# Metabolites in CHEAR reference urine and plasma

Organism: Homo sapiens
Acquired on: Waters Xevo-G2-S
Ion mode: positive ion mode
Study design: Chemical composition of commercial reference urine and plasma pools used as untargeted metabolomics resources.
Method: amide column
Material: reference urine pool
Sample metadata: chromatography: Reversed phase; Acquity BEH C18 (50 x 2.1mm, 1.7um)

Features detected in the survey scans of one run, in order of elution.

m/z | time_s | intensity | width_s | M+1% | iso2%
656.009 | 90 | 6.6e2 | 23 | - | -
109.081 | 90 | 6.5e2 | 10 | - | -
117.114 | 91 | 1.5e3 | 9 | - | -
272.183 | 91 | 1.4e3 | 8 | - | -
552.337 | 91 | 1.4e3 | 5 | - | -
524.348 | 91 | 1.3e3 | 14 | - | -
248.098 | 91 | 1.3e3 | 6 | - | -
103.956 | 91 | 1.2e3 | 16 | - | -
591.444 | 91 | 9.3e2 | 13 | - | -
708.494 | 91 | 7.9e2 | 10 | - | -
153.140 | 91 | 6.5e2 | 17 | - | -
337.185 | 91 | 6.0e2 | 7 | - | -
163.123 | 91 | 5.1e2 | 6 | - | -
123.096 | 92 | 1.5e3 | 11 | - | -
524.367 | 92 | 1.5e3 | 11 | - | -
376.136 | 92 | 1.4e3 | 7 | - | -
336.222 | 92 | 1.2e3 | 5 | - | -
620.398 | 92 | 1.2e3 | 16 | - | -
755.101 | 92 | 1.2e3 | 12 | - | -
134.097 | 92 | 1.0e3 | 10 | - | -
522.328 | 92 | 9.8e2 | 9 | - | -
161.106 | 92 | 9.5e2 | 10 | - | -
355.166 | 92 | 9.3e2 | 10 | - | -
634.387 | 92 | 9.2e2 | 9 | - | -
664.426 | 92 | 9.0e2 | 11 | - | -
699.002 | 92 | 8.9e2 | 18 | - | -
722.467 | 92 | 8.6e2 | 7 | - | -
472.117 | 92 | 7.9e2 | 20 | - | -
768.203 | 92 | 7.3e2 | 21 | - | -
107.071 | 92 | 7.0e2 | 5 | - | -
592.331 | 92 | 6.4e2 | 6 | - | -
459.323 | 92 | 6.2e2 | 9 | - | -
474.284 | 92 | 5.5e2 | 13 | - | -
451.212 | 93 | 1.6e3 | 6 | - | -
755.053 | 93 | 1.3e3 | 21 | - | -
139.123 | 93 | 1.3e3 | 35 | - | -
363.159 | 93 | 1.3e3 | 10 | - | -
149.110 | 93 | 1.2e3 | 10 | - | -
569.321 | 93 | 1.1e3 | 9 | - | -
591.285 | 93 | 1.1e3 | 10 | - | -
813.154 | 93 | 1.1e3 | 13 | - | -
372.214 | 93 | 8.3e2 | 10 | - | -
590.464 | 93 | 8.1e2 | 17 | - | -
150.096 | 93 | 8.0e2 | 20 | - | -
813.097 | 93 | 7.1e2 | 12 | - | -
826.238 | 93 | 5.6e2 | 9 | - | -
326.217 | 94 | 1.4e3 | 10 | - | -
467.187 | 94 | 1.3e3 | 14 | - | -
202.134 | 94 | 1.2e3 | 25 | - | -
350.230 | 94 | 1.2e3 | 5 | - | -
566.344 | 94 | 1.1e3 | 9 | - | -
164.107 | 94 | 1.1e3 | 23 | - | -
548.332 | 94 | 1.0e3 | 23 | - | -
481.201 | 94 | 1.0e3 | 14 | - | -
814.146 | 94 | 9.6e2 | 9 | - | -
714.130 | 94 | 9.3e2 | 19 | - | -
815.131 | 94 | 9.1e2 | 16 | - | -
678.436 | 94 | 8.5e2 | 9 | - | -
700.980 | 94 | 8.0e2 | 9 | - | -
504.331 | 94 | 8.0e2 | 7 | - | -
328.219 | 94 | 8.0e2 | 9 | - | -
316.231 | 94 | 7.4e2 | 10 | - | -
591.402 | 94 | 6.4e2 | 10 | - | -
823.181 | 94 | 5.6e2 | 8 | - | -
100.112 | 94 | 5.5e2 | 18 | - | -
419.018 | 94 | 4.8e2 | 11 | - | -
336.208 | 95 | 1.6e3 | 14 | - | -
428.251 | 95 | 1.3e3 | 22 | - | -
250.179 | 95 | 1.3e3 | 9 | - | -
423.157 | 95 | 1.0e3 | 13 | - | -
678.516 | 95 | 9.7e2 | 14 | - | -
123.089 | 95 | 9.1e2 | 19 | - | -
591.372 | 95 | 8.7e2 | 7 | - | -
102.126 | 95 | 6.9e2 | 9 | - | -
566.378 | 95 | 6.4e2 | 8 | - | -
592.372 | 95 | 6.4e2 | 16 | - | -
609.414 | 96 | 1.5e3 | 9 | - | -
547.316 | 96 | 1.1e3 | 19 | - | -
504.305 | 96 | 1.0e3 | 9 | - | -
516.300 | 96 | 9.5e2 | 4 | - | -
517.294 | 96 | 9.5e2 | 8 | - | -
740.441 | 96 | 8.8e2 | 10 | - | -
724.432 | 96 | 8.4e2 | 4 | - | -
274.249 | 96 | 6.2e2 | 6 | - | -
386.253 | 96 | 5.9e2 | 10 | - | -
828.524 | 96 | 5.4e2 | 8 | - | -
653.381 | 96 | 5.3e2 | 7 | - | -
567.253 | 96 | 4.9e2 | 11 | - | -
415.247 | 97 | 1.6e3 | 8 | - | -
566.367 | 97 | 1.5e3 | 13 | - | -
119.061 | 97 | 1.2e3 | 21 | - | -
178.123 | 97 | 1.2e3 | 26 | - | -
712.131 | 97 | 9.4e2 | 14 | - | -
768.467 | 97 | 9.2e2 | 11 | - | -
319.136 | 97 | 7.9e2 | 11 | - | -
696.397 | 97 | 7.2e2 | 8 | - | -
423.179 | 97 | 6.4e2 | 9 | - | -
767.529 | 97 | 5.8e2 | 10 | - | -
325.168 | 97 | 5.6e2 | 8 | - | -
342.178 | 98 | 1.2e3 | 10 | - | -
502.374 | 98 | 1.2e3 | 13 | - | -
253.125 | 98 | 1.1e3 | 13 | - | -
697.444 | 98 | 1.0e3 | 12 | - | -
769.208 | 98 | 1.0e3 | 5 | - | -
591.422 | 98 | 9.8e2 | 26 | - | -
623.361 | 98 | 9.8e2 | 11 | - | -
253.135 | 98 | 9.6e2 | 7 | - | -
461.235 | 98 | 9.2e2 | 5 | - | -
389.277 | 98 | 8.6e2 | 9 | - | -
659.041 | 98 | 8.1e2 | 7 | - | -
260.234 | 98 | 7.3e2 | 7 | - | -
201.156 | 98 | 7.2e2 | 5 | - | -
712.064 | 98 | 7.0e2 | 9 | - | -
473.243 | 98 | 5.2e2 | 7 | - | -
549.296 | 98 | 4.0e2 | 5 | - | -
622.397 | 99 | 1.5e3 | 11 | - | -
430.262 | 99 | 1.0e3 | 7 | - | -
328.194 | 99 | 1.0e3 | 16 | - | -
766.515 | 99 | 9.6e2 | 25 | - | -
502.386 | 99 | 7.0e2 | 12 | - | -
635.432 | 99 | 6.8e2 | 10 | - | -
900.542 | 99 | 6.6e2 | 11 | - | -
812.490 | 99 | 5.7e2 | 9 | - | -
473.262 | 100 | 1.6e3 | 11 | 45 | -
657.005 | 100 | 1.3e3 | 8 | - | -
359.266 | 100 | 1.2e3 | 9 | - | -
417.209 | 100 | 1.1e3 | 18 | - | -
245.146 | 100 | 9.6e2 | 13 | - | -
389.240 | 100 | 8.8e2 | 10 | - | -
758.067 | 100 | 8.2e2 | 14 | - | -
492.275 | 100 | 7.1e2 | 7 | - | -
580.353 | 100 | 7.0e2 | 10 | - | -
505.279 | 100 | 6.7e2 | 4 | - | -
636.348 | 100 | 6.2e2 | 5 | - | -
86.061 | 101 | 1.0e3 | 5 | - | -
239.140 | 101 | 9.0e2 | 12 | - | -
100.076 | 101 | 8.2e2 | 7 | - | -
418.034 | 101 | 7.1e2 | 5 | - | -
400.268 | 101 | 6.8e2 | 17 | - | -
988.594 | 101 | 5.7e2 | 10 | - | -
149.107 | 101 | 5.6e2 | 6 | - | -
485.383 | 102 | 9.8e2 | 11 | - | -
386.216 | 102 | 9.6e2 | 7 | - | -
356.265 | 102 | 7.4e2 | 7 | - | -
156.137 | 102 | 7.0e2 | 8 | - | -
722.532 | 102 | 6.6e2 | 11 | - | -
710.418 | 102 | 6.4e2 | 10 | - | -
652.462 | 102 | 5.5e2 | 6 | - | -
622.384 | 103 | 1.6e3 | 8 | - | -
284.185 | 103 | 1.5e3 | 11 | - | -
122.100 | 103 | 1.2e3 | 6 | - | -
328.227 | 103 | 9.3e2 | 13 | - | -
243.148 | 103 | 7.4e2 | 7 | - | -
418.052 | 103 | 6.7e2 | 7 | - | -
233.165 | 103 | 6.4e2 | 6 | - | -
259.226 | 103 | 6.3e2 | 6 | - | -
349.209 | 103 | 6.0e2 | 7 | - | -
250.179 | 104 | 1.5e3 | 7 | - | -
740.468 | 104 | 1.2e3 | 5 | - | -
247.173 | 104 | 1.1e3 | 7 | - | -
316.210 | 104 | 1.1e3 | 9 | - | -
505.260 | 104 | 8.3e2 | 10 | - | -
342.235 | 104 | 6.7e2 | 11 | - | -
284.200 | 104 | 6.0e2 | 12 | - | -
825.234 | 104 | 5.9e2 | 7 | - | -
377.208 | 104 | 3.8e2 | 8 | - | -
115.054 | 104 | 3.6e2 | 9 | - | -
520.358 | 105 | 1.4e3 | 6 | - | -
160.139 | 105 | 9.0e2 | 4 | - | -
429.210 | 105 | 8.1e2 | 10 | - | -
505.247 | 105 | 6.0e2 | 6 | - | -
170.062 | 106 | 1.2e3 | 6 | - | -
342.228 | 106 | 9.8e2 | 13 | - | -
274.137 | 106 | 6.5e2 | 7 | - | -
415.266 | 106 | 6.2e2 | 8 | - | -
260.180 | 106 | 6.1e2 | 4 | - | -
784.512 | 106 | 5.7e2 | 8 | - | -
666.408 | 106 | 5.6e2 | 10 | - | -
111.091 | 107 | 1.5e3 | 8 | - | -
363.197 | 107 | 1.4e3 | 9 | - | -
154.069 | 107 | 1.2e3 | 17 | - | -
347.199 | 107 | 1.1e3 | 7 | - | -
295.153 | 107 | 9.9e2 | 6 | - | -
325.189 | 107 | 8.2e2 | 6 | - | -
471.108 | 107 | 8.1e2 | 4 | - | -
152.059 | 107 | 4.5e2 | 10 | - | -
244.203 | 108 | 1.6e3 | 6 | - | -
590.412 | 108 | 8.8e2 | 7 | - | -
166.130 | 108 | 8.8e2 | 10 | - | -
303.078 | 108 | 8.1e2 | 7 | - | -
164.104 | 108 | 7.1e2 | 6 | - | -
176.069 | 108 | 6.9e2 | 8 | - | -
127.094 | 108 | 5.8e2 | 8 | - | -
337.168 | 108 | 5.7e2 | 6 | - | -
244.167 | 108 | 5.2e2 | 10 | - | -
413.210 | 108 | 4.9e2 | 6 | - | -
118.124 | 109 | 7.0e2 | 8 | - | -
556.282 | 109 | 4.1e2 | 9 | - | -
114.092 | 110 | 1.5e3 | 7 | - | -
373.191 | 110 | 1.3e3 | 12 | - | -
